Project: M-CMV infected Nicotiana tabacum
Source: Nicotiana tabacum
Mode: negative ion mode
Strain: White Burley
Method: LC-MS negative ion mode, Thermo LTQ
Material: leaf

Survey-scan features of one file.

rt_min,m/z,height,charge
5.77,294.3,1.5e3,-
5.77,685.5,1.3e3,-
5.77,570.5,9.8e2,-
5.78,811.7,4.2e3,1
5.78,769.7,4.0e3,1
5.78,853.7,3.5e3,1
5.78,994.1,2.9e3,-
5.78,172.4,2.9e3,-
5.78,242.3,2.8e3,-
5.78,757.5,2.3e3,-
5.78,954.5,2.0e3,-
5.78,439.5,1.2e3,-
5.78,188.2,1.2e3,-
5.79,661.8,4.8e3,-
5.79,545.5,2.8e3,-
5.79,910.7,2.6e3,-
5.79,420.5,2.1e3,-
5.79,674.5,1.7e3,-
5.79,933.5,1.7e3,1
5.79,968.8,9.5e2,-
5.79,475.6,4.8e3,-
5.79,596.6,3.0e3,-
5.79,622.8,2.8e3,1
5.79,476.5,2.7e3,-
5.79,841.6,2.5e3,-
5.79,411.9,2.3e3,-
5.79,229.2,2.2e3,-
5.79,754.5,1.8e3,-
5.79,410.4,1.8e3,-
5.79,383.5,1.4e3,-
5.79,141.1,1.1e3,-
5.79,995.6,9.9e2,-
5.79,259.3,9.4e2,-
5.80,842.5,4.2e3,-
5.80,755.5,4.0e3,1
5.80,943.3,4.0e3,-
5.80,814.7,3.7e3,-
5.80,664.8,3.7e3,1
5.80,336.6,3.5e3,-
5.80,537.4,3.3e3,1
5.80,606.7,3.3e3,-
5.80,698.9,3.3e3,-
5.80,685.0,3.2e3,-
5.80,233.3,3.1e3,-
5.80,634.9,2.7e3,-
5.80,523.4,2.5e3,-
5.80,693.8,2.2e3,-
5.80,477.6,2.1e3,-
5.80,408.4,2.0e3,-
5.80,435.5,1.9e3,-
5.80,706.5,1.7e3,-
5.80,768.7,1.3e3,-
5.80,997.7,1.3e3,-
5.80,981.5,1.3e3,-
5.81,777.0,2.9e3,-
5.81,312.6,2.8e3,-
5.81,869.6,2.6e3,-
5.81,906.6,1.9e3,1
5.81,127.1,1.7e3,-
5.81,182.2,1.7e3,-
5.81,988.8,1.6e3,-
5.81,257.4,1.6e3,-
5.81,222.2,1.5e3,-
5.81,945.8,1.5e3,-
5.81,493.5,1.4e3,-
5.81,524.5,1.4e3,-
5.81,929.8,1.1e3,-
5.82,673.7,3.8e3,-
5.82,824.6,3.6e3,-
5.82,823.7,3.6e3,-
5.82,805.6,3.4e3,-
5.82,801.7,3.1e3,-
5.82,722.8,3.0e3,-
5.82,190.2,2.3e3,-
5.82,553.6,1.9e3,-
5.82,957.1,1.6e3,-
5.82,549.5,1.6e3,-
5.82,539.6,1.2e3,-
5.82,986.4,3.1e3,-
5.82,662.8,3.0e3,-
5.82,782.8,2.8e3,-
5.82,966.7,2.4e3,-
5.82,609.6,2.2e3,-
5.82,707.5,2.0e3,-
5.82,555.6,1.7e3,-
5.82,692.7,1.6e3,-
5.82,335.5,1.4e3,-
5.82,577.9,8.1e2,-
5.83,640.9,4.8e3,-
5.83,428.3,4.6e3,-
5.83,850.8,4.4e3,1
5.83,367.4,4.2e3,-
5.83,825.5,3.1e3,-
5.83,807.4,3.1e3,-
5.83,870.6,3.0e3,-
5.83,710.6,2.9e3,-
5.83,146.1,2.8e3,-
5.83,484.6,2.7e3,-
5.83,756.2,2.5e3,-
5.83,889.8,2.5e3,-
5.83,678.0,2.2e3,-
5.83,888.8,2.1e3,-
5.83,250.4,1.7e3,-
5.83,505.4,1.6e3,-
5.84,676.5,4.6e3,1
5.84,138.1,4.6e3,-
5.84,752.5,4.5e3,-
5.84,808.7,4.2e3,-
5.84,835.7,4.2e3,-
5.84,856.1,3.9e3,-
5.84,916.5,3.5e3,-
5.84,361.5,2.9e3,-
5.84,180.1,2.7e3,-
5.84,828.6,2.7e3,-
5.84,878.6,2.3e3,-
5.84,421.5,2.1e3,-
5.84,100.1,1.9e3,-
5.84,978.3,1.8e3,-
5.84,341.5,1.6e3,-
5.84,478.6,1.5e3,-
5.84,573.4,1.3e3,-
5.84,976.5,1.1e3,-
5.85,782.4,4.6e3,-
5.85,354.7,4.5e3,-
5.85,872.7,4.2e3,-
5.85,389.2,3.7e3,-
5.85,784.8,3.4e3,-
5.85,734.7,3.2e3,-
5.85,798.8,3.2e3,-
5.85,343.5,2.9e3,-
5.85,804.5,2.8e3,-
5.85,455.1,2.8e3,-
5.85,613.2,2.2e3,-
5.85,810.7,2.0e3,-
5.85,840.7,1.9e3,-
5.85,913.4,1.9e3,-
5.85,509.6,1.2e3,-
5.85,153.1,3.5e3,-
5.85,265.3,3.3e3,-
5.85,944.5,3.2e3,-
5.85,369.3,2.7e3,-
5.85,820.7,2.6e3,-
5.85,931.2,1.7e3,-
5.85,197.3,1.7e3,-
5.85,920.7,1.7e3,-
5.85,118.1,1.7e3,-
5.85,441.1,1.4e3,-
5.86,514.4,3.8e3,-
5.86,862.8,3.6e3,-
5.86,613.5,3.5e3,-
5.86,668.6,2.7e3,-
5.86,726.6,2.2e3,-
5.86,642.6,2.0e3,-
5.86,215.1,1.6e3,-
5.87,943.7,5.0e3,1
5.87,437.5,4.4e3,-
5.87,683.8,3.9e3,-
5.87,701.7,3.9e3,-
5.87,764.6,3.8e3,-
5.87,814.4,3.6e3,-
5.87,339.5,3.3e3,-
5.87,407.4,3.2e3,-
5.87,722.7,2.9e3,-
5.87,827.5,2.5e3,-
5.87,381.5,2.5e3,-
5.87,740.7,2.4e3,-
5.87,125.0,2.4e3,-
5.87,786.7,1.9e3,-
5.87,483.4,1.1e3,-
5.87,591.7,9.5e2,-
5.87,876.8,4.4e3,-
5.87,424.5,1.6e3,-
5.87,954.8,1.5e3,-
5.87,505.8,1.5e3,-
5.87,307.5,1.4e3,-
5.87,189.2,1.3e3,-
5.88,781.5,5.0e3,-
5.88,501.4,3.7e3,-
5.88,767.4,3.5e3,-
5.88,485.4,3.1e3,-
5.88,655.5,2.8e3,-
5.88,788.0,2.1e3,-
5.88,295.4,2.1e3,-
5.88,499.4,1.8e3,-
5.88,770.8,1.7e3,1
5.89,661.8,4.8e3,-
5.89,595.6,4.6e3,-
5.89,388.7,3.2e3,-
5.89,776.7,2.7e3,-
5.89,855.6,2.4e3,-
5.89,827.8,1.9e3,-
5.89,316.7,1.9e3,-
5.89,181.1,1.9e3,-
5.89,635.0,1.8e3,-
5.89,438.5,1.6e3,-
5.89,583.5,1.5e3,-
5.89,901.8,1.4e3,-
5.89,728.6,1.4e3,-
5.89,449.5,1.2e3,-
5.90,809.6,4.6e3,1
5.90,595.8,2.0e3,-
5.90,609.6,2.0e3,-
5.90,278.5,1.9e3,-
5.90,411.5,1.8e3,-
5.90,639.9,1.6e3,-
5.90,868.6,1.1e3,-
5.90,632.8,4.0e3,-
5.90,829.6,3.7e3,-
5.90,733.7,2.7e3,-
5.90,766.7,2.5e3,-
5.90,684.7,1.8e3,-
5.90,880.8,1.7e3,1
5.90,878.7,1.4e3,-
5.90,251.3,1.2e3,-
5.90,384.5,1.1e3,-
5.91,519.7,4.2e3,-
5.91,969.3,3.8e3,-
5.91,338.6,2.8e3,-
5.91,604.6,2.7e3,-
5.91,625.6,2.2e3,-
5.91,970.7,2.1e3,-
5.91,626.7,1.9e3,-
5.91,678.8,1.7e3,-
5.91,323.4,1.7e3,-
5.91,715.7,1.4e3,-
5.91,756.5,1.4e3,-
5.91,825.9,1.2e3,-
5.91,291.4,1.2e3,-
5.92,556.2,4.0e3,-
5.92,860.2,2.6e3,-
5.92,806.5,2.1e3,-
5.92,507.6,1.5e3,-
5.92,496.6,1.1e3,-
5.92,610.8,1.1e3,-
5.92,232.2,1.1e3,-
5.93,187.2,3.8e3,-
5.93,352.5,2.7e3,-
5.93,134.1,2.7e3,-
5.93,270.4,2.3e3,-
5.93,476.5,2.3e3,-
5.93,804.4,2.2e3,-
5.93,871.7,2.0e3,-
5.93,328.4,1.8e3,-
5.93,321.5,1.1e3,-
5.93,172.4,4.3e3,-
5.93,861.4,3.7e3,-
5.93,851.7,1.4e3,-
5.93,169.1,1.3e3,-
5.93,244.1,7.6e2,-
5.94,562.7,3.6e3,-
5.94,953.7,2.6e3,1
5.94,609.0,2.0e3,-
5.94,826.5,2.0e3,-
5.94,439.4,2.0e3,-
5.94,128.2,1.9e3,-
5.94,670.7,1.9e3,-
5.94,879.5,1.7e3,-
5.94,856.6,1.5e3,-
5.94,675.8,1.3e3,-
5.94,972.7,1.2e3,-
5.94,231.2,1.2e3,-
5.94,233.2,1.1e3,-
5.94,120.1,9.8e2,-
5.94,235.2,9.1e2,-
5.94,369.4,8.8e2,-
5.95,669.0,3.4e3,-
5.95,494.4,3.1e3,-
5.95,392.4,1.9e3,-
5.95,813.6,1.2e3,-
5.95,713.7,1.2e3,-
5.95,221.3,1.0e3,-
5.95,126.0,1.0e3,-
5.96,383.5,4.4e3,-
5.96,353.5,2.0e3,-
5.96,394.7,1.3e3,-
5.96,160.2,1.3e3,-
5.96,139.1,1.3e3,-
5.96,521.7,9.7e2,-
5.96,799.7,1.9e3,-
5.96,416.4,9.3e2,-
5.96,503.7,7.4e2,-
5.97,859.2,4.3e3,-
5.97,598.8,4.0e3,-
5.97,807.1,3.0e3,-
5.97,581.5,1.9e3,-
5.97,812.7,1.8e3,-
5.97,597.5,1.6e3,-
5.97,271.3,1.6e3,-
5.97,902.9,1.5e3,-
5.97,947.4,9.9e2,-
5.97,576.6,9.9e2,-
5.97,904.7,9.6e2,-
5.97,982.8,9.4e2,-
5.97,434.5,8.7e2,-
5.98,919.5,3.5e3,1
5.98,541.6,3.1e3,-
5.98,725.7,2.7e3,-
5.98,419.5,2.4e3,-
5.98,869.5,2.0e3,-
5.98,144.3,2.0e3,-
5.98,885.5,1.9e3,-
5.98,582.5,1.5e3,-
5.98,583.5,1.0e3,-
5.98,453.5,9.7e2,-
5.99,808.5,3.8e3,-
5.99,763.5,3.1e3,-
5.99,935.0,2.6e3,-
5.99,943.7,2.6e3,-
5.99,90.1,2.1e3,-
5.99,94.0,1.8e3,-
5.99,536.7,1.8e3,-
5.99,841.5,1.7e3,-
5.99,703.8,1.6e3,-
5.99,225.2,1.6e3,-
5.99,189.2,1.4e3,-
5.99,314.6,8.4e2,-
6.00,807.6,3.6e3,-
6.00,575.4,3.0e3,-
6.00,953.0,2.5e3,-
6.00,710.1,2.4e3,-
6.00,756.6,1.7e3,-
6.00,399.3,1.7e3,-
6.00,239.2,1.6e3,-
6.00,842.5,1.5e3,-
6.00,643.0,1.5e3,-
6.00,337.5,1.4e3,-
6.00,391.3,1.2e3,-
6.00,538.7,1.1e3,-
6.00,340.5,8.9e2,-
6.00,396.3,4.7e3,-
6.00,358.3,4.4e3,-
6.00,967.5,4.1e3,-
6.00,956.5,3.6e3,1
6.00,178.5,2.8e3,-
6.00,788.4,1.5e3,-
6.00,783.5,1.5e3,-
6.00,650.8,1.4e3,-
6.00,465.4,1.1e3,-
6.00,307.4,7.7e2,-
6.01,752.8,4.6e3,-
6.01,659.1,3.9e3,-
6.01,665.8,2.3e3,-
6.01,916.7,2.2e3,-
6.01,887.3,2.0e3,1
6.01,479.8,1.6e3,-
6.01,367.4,1.1e3,-
6.01,432.6,1.0e3,-
6.01,879.7,1.0e3,-
6.02,831.0,4.7e3,-
6.02,809.8,2.9e3,-
6.02,814.9,2.6e3,-
6.02,371.5,2.2e3,-
6.02,930.4,2.0e3,-
6.02,734.7,1.9e3,-
6.02,853.6,1.6e3,-
6.02,607.8,1.6e3,-
6.02,299.4,1.5e3,-
6.02,678.9,1.5e3,-
6.02,899.5,1.3e3,-
6.02,651.2,1.3e3,-
6.02,449.6,1.2e3,-
6.02,677.9,1.1e3,-
6.02,843.5,1.0e3,-
6.02,657.7,1.0e3,-
6.03,954.5,3.5e3,-
6.03,106.2,2.7e3,-
6.03,951.5,2.5e3,-
6.03,851.4,1.6e3,-
6.03,249.2,1.4e3,-
6.03,649.7,1.3e3,-
6.03,523.6,1.3e3,-
6.03,429.4,1.2e3,-
6.03,553.6,1.2e3,-
6.03,267.3,9.5e2,-
6.03,547.7,9.3e2,-
6.03,215.2,8.5e2,-
6.03,349.7,3.5e3,-
6.03,354.8,1.1e3,-
6.03,610.6,1.0e3,-
6.03,611.7,9.3e2,-
6.03,264.3,7.5e2,-
6.04,929.3,3.4e3,-
6.04,808.7,2.7e3,-
6.04,400.1,2.6e3,-
6.04,879.1,1.4e3,-
6.04,636.7,1.3e3,-
6.04,313.4,1.3e3,-
6.04,577.5,1.2e3,-
6.04,160.3,1.0e3,-
6.05,953.6,3.3e3,-
6.05,415.5,2.4e3,-
6.05,729.8,2.2e3,-
6.05,655.6,1.9e3,1
6.05,687.5,1.8e3,-
6.05,294.4,1.3e3,-
6.05,214.3,1.0e3,-
6.05,549.7,8.4e2,-
6.06,415.3,3.5e3,-
6.06,757.8,1.6e3,-
6.06,857.9,1.6e3,-
